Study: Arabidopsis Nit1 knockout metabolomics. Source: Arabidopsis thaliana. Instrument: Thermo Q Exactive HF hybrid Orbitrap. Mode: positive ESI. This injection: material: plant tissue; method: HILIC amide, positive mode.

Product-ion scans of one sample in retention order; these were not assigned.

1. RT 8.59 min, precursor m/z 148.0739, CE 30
84.0446 37
85.0478 97
102.0738 4
103.0584 4
130.0497 4
131.0537 100
144.8890 3

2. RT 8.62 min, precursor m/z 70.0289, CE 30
53.0025 2
70.0289 100

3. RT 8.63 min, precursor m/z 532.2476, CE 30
76.0218 32
130.0510 5
144.0115 6
155.0705 7
162.0222 39
179.0488 73
183.0659 48
213.0519 26
213.0779 26
225.0762 100
233.0597 24
246.1848 7
308.0919 68
426.2469 6
470.2419 5

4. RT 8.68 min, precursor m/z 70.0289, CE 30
53.0026 1
70.0289 100

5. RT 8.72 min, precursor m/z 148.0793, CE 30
84.0446 100
102.0551 30
130.0500 28

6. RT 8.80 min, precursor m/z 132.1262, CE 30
60.0559 45
61.0531 10
61.0592 12
72.0809 56
73.0842 100
97.0760 1
98.0797 6
114.1027 3
115.1064 35

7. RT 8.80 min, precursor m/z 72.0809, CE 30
55.0546 1
72.0808 100

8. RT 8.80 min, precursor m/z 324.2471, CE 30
60.0559 6
72.0809 7
114.1027 6
131.1292 100

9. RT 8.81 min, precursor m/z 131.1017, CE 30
60.0559 38
72.0809 100
97.0761 6
114.1027 27

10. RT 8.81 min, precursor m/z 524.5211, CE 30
102.9928 91
107.8496 78
290.9083 100
349.1410 98

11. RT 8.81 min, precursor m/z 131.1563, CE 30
60.0559 38
72.0809 100
97.0762 6
114.1027 30

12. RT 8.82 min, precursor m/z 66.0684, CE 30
53.0390 3
55.0294 7
55.0546 100
56.0499 6
60.0559 39

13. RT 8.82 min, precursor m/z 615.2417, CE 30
60.0559 8
72.0809 11
114.1027 8
131.1292 100

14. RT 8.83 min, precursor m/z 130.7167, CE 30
60.0559 39
72.0809 100
97.0762 5
114.1027 30

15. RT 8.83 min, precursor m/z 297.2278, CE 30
60.0559 7
72.0809 8
114.1028 6
131.1292 100

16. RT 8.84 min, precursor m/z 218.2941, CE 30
50.9292 52
57.0701 76
84.0808 76
95.0484 63
143.9996 100
144.1020 80
145.0010 88
162.0262 99
201.1588 83
216.0627 68

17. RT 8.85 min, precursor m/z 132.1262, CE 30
60.0560 41
61.0530 10
61.0593 9
72.0809 49
73.0842 100
95.8870 1
98.0799 6
115.1065 35

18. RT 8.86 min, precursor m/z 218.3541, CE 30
52.9156 75
58.9312 78
85.0836 69
95.0491 100
102.9453 64
131.0896 83
143.9992 87
145.0011 97
162.0270 98

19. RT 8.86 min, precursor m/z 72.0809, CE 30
55.0546 1
72.0809 100

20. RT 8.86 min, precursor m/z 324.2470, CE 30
60.0559 6
72.0809 8
114.1027 6
131.1292 100

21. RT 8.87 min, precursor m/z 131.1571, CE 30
60.0559 38
72.0809 100
97.0761 6
114.1027 30

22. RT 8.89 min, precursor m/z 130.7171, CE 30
60.0560 40
72.0809 100
97.0760 5
114.1027 31

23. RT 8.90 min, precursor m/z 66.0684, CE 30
53.9182 5
55.0546 100
59.0303 5
60.0560 38

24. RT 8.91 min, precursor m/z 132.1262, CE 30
60.0559 42
61.0530 9
61.0594 10
64.8945 2
64.9198 2
69.0327 2
72.0809 47
73.0842 100
98.0792 3
115.1066 33

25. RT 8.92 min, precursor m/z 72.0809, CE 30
55.0546 2
72.0809 100

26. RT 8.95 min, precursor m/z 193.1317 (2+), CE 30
55.0181 1
58.0654 5
59.0732 5
60.0559 1
60.0811 5
70.0653 16
71.0492 2
87.0794 1
112.0870 8
112.5789 3
124.0757 4
126.5762 1
127.5841 1
127.6027 1
130.0973 1
135.5818 3
142.0863 1
149.5975 14
150.0991 1
152.0704 1
170.1284 1
171.1367 2
172.1199 1
175.1191 4
193.1317 100
201.0972 1
214.6289 1
226.1668 2
228.1705 3
229.1294 3
229.1543 16
230.1577 1
270.1563 4
272.1710 1
325.2223 1
326.2068 1

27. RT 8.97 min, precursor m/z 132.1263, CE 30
51.9074 1
60.0559 50
61.0529 9
61.0592 10
72.0809 51
73.0842 100
98.0795 7
115.1066 35
123.9348 2

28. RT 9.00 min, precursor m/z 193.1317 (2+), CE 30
58.0654 4
59.0732 5
60.0811 4
70.0653 16
71.0493 2
112.0870 7
112.5789 3
124.0758 4
126.5764 1
127.5843 1
127.6024 1
135.5818 2
140.6047 1
142.0860 1
149.5974 15
150.0988 1
152.0706 1
158.0928 1
163.5947 1
163.6076 1
170.1289 1
171.1366 2
172.1207 1
175.1192 4
193.1317 100
201.0982 1
216.1290 1
226.1664 1
228.1710 3
229.1296 2
229.1544 16
230.1586 1
270.1564 3
325.2238 1
326.2089 1

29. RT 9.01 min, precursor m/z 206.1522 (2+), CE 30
51.5359 1
51.5390 1
58.0655 2
60.0810 1
84.0809 5
128.1071 1
130.0500 2
131.0537 5
138.0913 1
143.1546 1
146.9818 1
183.1490 1
184.1572 3
188.0013 3
197.1469 1
206.1521 100
241.1549 5
284.1965 1

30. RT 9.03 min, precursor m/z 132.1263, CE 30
60.0559 39
61.0528 10
61.0591 10
72.0809 52
73.0842 100
98.0796 4
114.1025 2
115.1066 34
120.9230 2

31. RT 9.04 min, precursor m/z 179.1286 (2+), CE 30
58.0655 2
59.0495 2
60.0811 7
67.0544 14
70.0653 9
76.0216 5
84.0809 100
85.0649 21
85.0841 3
92.0783 12
95.0493 4
113.0600 2
114.0378 2
115.0408 6
124.0757 5
129.1022 2
130.0863 2
135.5943 3
141.1024 2
142.0865 7
147.6125 48
148.1141 5
152.0707 22
162.0215 2
169.0973 9
170.1232 5
179.1286 66
183.1492 6
210.1602 4
228.1709 63
229.1544 48
230.1587 3
254.1862 4
281.1501 5
340.2233 23
341.2263 3

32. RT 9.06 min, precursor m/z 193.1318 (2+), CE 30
57.0338 1
58.0655 5
59.0733 5
60.0558 1
60.0811 5
70.0653 17
71.0491 1
84.0807 1
112.0869 7
112.5789 4
114.1027 1
124.0757 4
135.5817 2
142.0860 1
148.0757 1
149.5976 12
150.0986 1
152.0701 1
158.0925 1
163.6078 1
170.1282 1
172.1198 1
175.1192 4
176.0707 1
193.1316 100
201.0982 1
217.7281 1
226.1655 1
228.1702 3
229.1293 2
229.1543 17
270.1564 4

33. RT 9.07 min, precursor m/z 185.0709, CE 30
60.0811 11
61.0844 13
84.0809 2
86.0966 4
87.0998 100
98.9844 2
105.1105 2
125.0000 41
126.0033 28

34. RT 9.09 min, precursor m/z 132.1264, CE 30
60.0559 43
61.0529 8
61.0591 10
72.0809 55
73.0842 100
98.0794 7
114.1022 2
115.1066 30

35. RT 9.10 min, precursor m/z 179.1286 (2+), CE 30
58.0653 1
59.0493 2
60.0811 6
67.0544 16
70.0651 7
84.0809 100
85.0649 21
92.0784 10
95.0492 4
124.0761 5
130.0860 1
135.5940 3
141.1024 3
142.0863 7
147.6125 45
148.1141 4
152.0707 20
169.0970 9
170.1234 5
179.1286 63
183.1500 6
210.1605 3
214.3396 3
214.3647 3
228.1709 62
229.1546 47
230.1580 1
254.1871 4
281.1489 4
340.2234 24
341.2253 2

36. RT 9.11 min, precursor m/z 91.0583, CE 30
51.0326 1
73.0477 3
73.0843 2
91.0584 100

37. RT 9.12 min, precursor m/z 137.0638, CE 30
75.0300 100
76.0363 32
91.0581 95
119.0533 11

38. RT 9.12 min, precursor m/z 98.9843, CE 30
98.9843 100

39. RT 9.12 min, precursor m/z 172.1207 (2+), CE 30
58.0654 1
59.0495 3
67.0545 25
70.0652 6
71.0494 2
72.0809 4
84.0809 97
85.0650 21
85.0843 3
95.0493 5
98.0602 6
126.0553 21
126.5892 3
128.1074 3
129.1027 1
130.0869 1
140.6047 57
141.1065 5
144.0661 1
152.0710 1
154.0504 1
154.1110 1
163.1161 1
169.1337 100
170.1375 5
172.1213 66
196.1455 2
197.1285 27
214.1551 60
214.1786 1
215.1390 34
215.1592 4
215.6985 3
240.1714 4
326.2076 26
327.2133 2

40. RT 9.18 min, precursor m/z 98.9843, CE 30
98.9843 100
99.0553 1
